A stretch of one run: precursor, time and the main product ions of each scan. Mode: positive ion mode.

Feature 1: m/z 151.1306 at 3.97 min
135.1042: 100 / 151.1302: 41 / 134.0967: 40 / 136.1053: 28 / 120.0815: 25 / 106.0649: 14 / 115.0529: 13 / 101.0047: 8 / 133.1084: 8 / 135.0510: 8 / 141.0202: 8 / 96.9970: 7 / 138.1072: 6 / 123.0912: 6 / 131.9285: 6 / 122.0930: 6 / 107.0695: 5 / 134.0008: 5 / 121.0858: 4

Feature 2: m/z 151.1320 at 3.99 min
135.1037: 100 / 134.0977: 41 / 151.1297: 38 / 136.1062: 23 / 120.0791: 14 / 132.0012: 12 / 112.0521: 8 / 112.0268: 8 / 122.0951: 8 / 124.9908: 8 / 107.0736: 8 / 121.0857: 7 / 90.9723: 7 / 128.9465: 7 / 149.0679: 7 / 116.9283: 7 / 110.9739: 6 / 147.0266: 6 / 130.0176: 6 / 148.1097: 6 / 149.1165: 5 / 134.1736: 5 / 135.1366: 5 / 149.0218: 4 / 132.9592: 4 / 110.0680: 3 / 94.0657: 3

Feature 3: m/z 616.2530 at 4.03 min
306.1180: 100 / 337.2692: 27 / 415.9783: 18 / 307.1245: 17 / 171.0768: 16 / 325.1329: 16 / 337.1523: 15 / 512.0850: 15 / 529.6439: 15 / 525.0964: 15 / 277.1256: 14 / 322.0898: 14 / 130.0721: 14 / 274.9301: 14 / 487.1667: 14 / 519.9966: 14 / 303.0740: 14 / 503.0907: 14 / 526.9633: 14 / 308.1186: 14 / 341.0921: 14 / 539.9762: 13 / 602.0281: 13 / 204.9712: 13 / 262.9142: 13 / 431.0042: 12 / 540.0063: 12 / 258.0673: 12 / 376.1080: 12 / 415.9499: 12 / 489.4272: 12 / 503.1980: 12 / 333.1208: 11 / 419.0974: 11 / 155.0879: 11 / 296.1432: 11

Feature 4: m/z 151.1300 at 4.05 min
135.1036: 100 / 134.0969: 25 / 151.1298: 25 / 136.1053: 19 / 120.0784: 6 / 121.0814: 6 / 132.0018: 6 / 107.0860: 6 / 134.9724: 5 / 110.0054: 5 / 93.0646: 5 / 122.0944: 5 / 135.0811: 5 / 104.0049: 5 / 149.0558: 5 / 119.0664: 5 / 145.1744: 5 / 114.9312: 4 / 133.0028: 4 / 118.9686: 4 / 100.9567: 4 / 131.0727: 3 / 135.1278: 2 / 137.0148: 2

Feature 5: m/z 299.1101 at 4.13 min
299.1096: 100 / 213.0709: 16 / 144.0806: 14 / 228.0354: 13 / 164.0163: 13 / 279.2234: 13 / 107.0901: 11 / 112.0268: 11 / 164.0392: 11 / 167.0839: 11 / 177.0024: 11 / 168.0706: 11 / 125.1288: 10 / 195.0602: 10 / 275.2371: 10 / 258.0641: 10 / 194.0430: 10 / 99.9793: 10 / 173.9706: 10 / 253.2560: 10 / 124.1179: 10 / 196.9117: 10 / 203.0979: 10 / 224.1065: 10 / 139.1076: 9 / 142.0691: 9 / 257.2596: 9 / 169.0706: 9 / 174.9774: 9 / 208.9451: 9 / 247.0520: 9 / 265.2590: 9 / 182.0205: 9 / 279.1137: 9 / 111.0851: 9 / 276.0714: 9

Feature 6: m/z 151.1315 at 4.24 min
135.1040: 100 / 134.0979: 43 / 151.1306: 33 / 120.0813: 19 / 132.0031: 11 / 110.0075: 8 / 107.0743: 8 / 111.0788: 8 / 121.0792: 8 / 122.0588: 6 / 128.0126: 6 / 108.0789: 6 / 93.0685: 6 / 138.0862: 5 / 136.1103: 5 / 129.9247: 5 / 134.9424: 5 / 110.9740: 4 / 146.0919: 4

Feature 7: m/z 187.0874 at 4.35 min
187.0855: 100 / 146.9953: 20 / 140.0482: 13 / 160.0749: 13 / 163.0594: 12 / 163.1153: 11 / 169.0666: 10 / 160.0215: 10 / 143.9325: 10 / 148.0516: 9 / 154.0686: 9 / 98.9630: 9 / 105.0712: 9 / 119.0540: 9 / 128.9872: 9 / 142.9600: 9 / 132.0063: 9 / 149.1239: 9 / 120.0414: 8 / 128.9555: 8 / 106.9728: 8 / 143.0552: 8 / 155.0575: 8 / 161.0655: 8 / 171.0984: 8 / 132.9661: 8 / 167.0274: 8 / 185.0944: 8 / 132.0452: 8 / 125.0976: 8 / 118.9643: 7 / 128.0509: 7 / 159.0912: 7 / 97.9657: 7 / 162.9120: 7 / 147.0701: 7

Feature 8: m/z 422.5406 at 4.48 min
377.0147: 100 / 224.1260: 86 / 332.1414: 84 / 313.1978: 59 / 237.9962: 46 / 265.0159: 43 / 153.0057: 40 / 197.1240: 40 / 149.0072: 39 / 212.0896: 38 / 417.9778: 38 / 101.0227: 37 / 295.2021: 37 / 333.1374: 36 / 308.9681: 36 / 240.0965: 35 / 240.1317: 35 / 300.0914: 35 / 391.1694: 34 / 170.0476: 33 / 227.0207: 33 / 331.2150: 33 / 405.3636: 33 / 293.1064: 32 / 314.8871: 32 / 318.7447: 32 / 131.0022: 31 / 162.0545: 31 / 225.1594: 31 / 311.9241: 31 / 376.2122: 31 / 276.1092: 31 / 289.9422: 30 / 305.0625: 30 / 314.1001: 30 / 240.0145: 30

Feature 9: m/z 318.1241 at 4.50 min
318.1235: 100 / 182.0870: 37 / 280.0521: 19 / 135.9615: 16 / 295.1337: 16 / 190.9779: 16 / 272.1242: 16 / 100.9487: 16 / 215.0796: 16 / 141.0249: 15 / 226.9577: 15 / 316.1710: 15 / 157.1095: 14 / 171.0869: 14 / 137.0683: 14 / 173.1002: 14 / 134.0630: 13 / 304.0970: 13 / 233.1608: 13 / 291.0418: 13 / 298.1570: 13 / 181.0820: 12 / 224.1213: 12 / 229.0282: 12 / 297.0240: 12 / 274.1277: 12 / 289.6921: 12 / 270.1530: 11 / 188.0656: 11 / 107.9651: 11 / 156.0834: 11 / 207.0250: 11 / 301.1300: 11 / 271.0468: 10 / 140.0034: 10 / 187.1496: 10

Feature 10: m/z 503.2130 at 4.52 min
229.0972: 100 / 184.0757: 53 / 183.0920: 28 / 503.2098: 28 / 230.0973: 21 / 156.0789: 18 / 283.1453: 15 / 130.0655: 12 / 356.1569: 12 / 153.1042: 11 / 501.2045: 9 / 146.0594: 9 / 328.1634: 8 / 276.9882: 8 / 150.0659: 7 / 157.0911: 7 / 357.1555: 7 / 337.2621: 7 / 412.0102: 7 / 320.9837: 6 / 182.0838: 6 / 220.9655: 6 / 124.0792: 6 / 351.0773: 6 / 227.0957: 6 / 231.1565: 6 / 431.1449: 6 / 485.1942: 6 / 148.0613: 6 / 316.1493: 6 / 199.1084: 6 / 131.0500: 6 / 287.0056: 6 / 430.1331: 6 / 282.3081: 6 / 341.0224: 6

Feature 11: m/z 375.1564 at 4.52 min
194.0805: 100 / 152.0696: 49 / 375.1531: 30 / 195.0811: 23 / 260.0887: 18 / 266.0149: 16 / 217.0983: 15 / 243.9556: 15 / 347.1570: 15 / 249.9163: 15 / 339.0481: 15 / 270.0354: 14 / 123.0758: 14 / 130.0699: 14 / 132.0017: 14 / 149.0194: 14 / 124.0758: 14 / 252.8476: 14 / 328.1616: 14 / 131.0021: 13 / 162.0419: 13 / 271.0862: 13 / 227.0568: 13 / 267.1001: 13 / 373.2069: 13 / 198.9922: 12 / 144.0281: 12 / 196.0777: 12 / 219.1116: 12 / 262.1018: 12 / 329.3958: 12 / 134.0572: 12 / 297.9853: 12 / 315.1381: 12 / 330.0679: 12 / 344.1683: 12

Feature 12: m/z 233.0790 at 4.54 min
233.0783: 100 / 118.0609: 9 / 216.1317: 8 / 114.9568: 7 / 101.9481: 6 / 102.9804: 6 / 175.9713: 6 / 105.0328: 5 / 146.9036: 5 / 158.9609: 5 / 118.9405: 5 / 167.0145: 5 / 93.0723: 5 / 177.0210: 5 / 144.0997: 5 / 215.1264: 5 / 117.9333: 5 / 171.1030: 5 / 212.0115: 5 / 98.9789: 4 / 119.0664: 4 / 168.9206: 4 / 202.1206: 4 / 168.9620: 4 / 187.0816: 4 / 231.0415: 4 / 125.0976: 4 / 194.0014: 4 / 190.0825: 4 / 196.9760: 4 / 156.0673: 4 / 215.1789: 4 / 129.0708: 4 / 170.0580: 4 / 157.0771: 4 / 174.0496: 4

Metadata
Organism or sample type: Lactobacillus fermentum
Acquired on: maXis
Material: biofilm extract
Dataset: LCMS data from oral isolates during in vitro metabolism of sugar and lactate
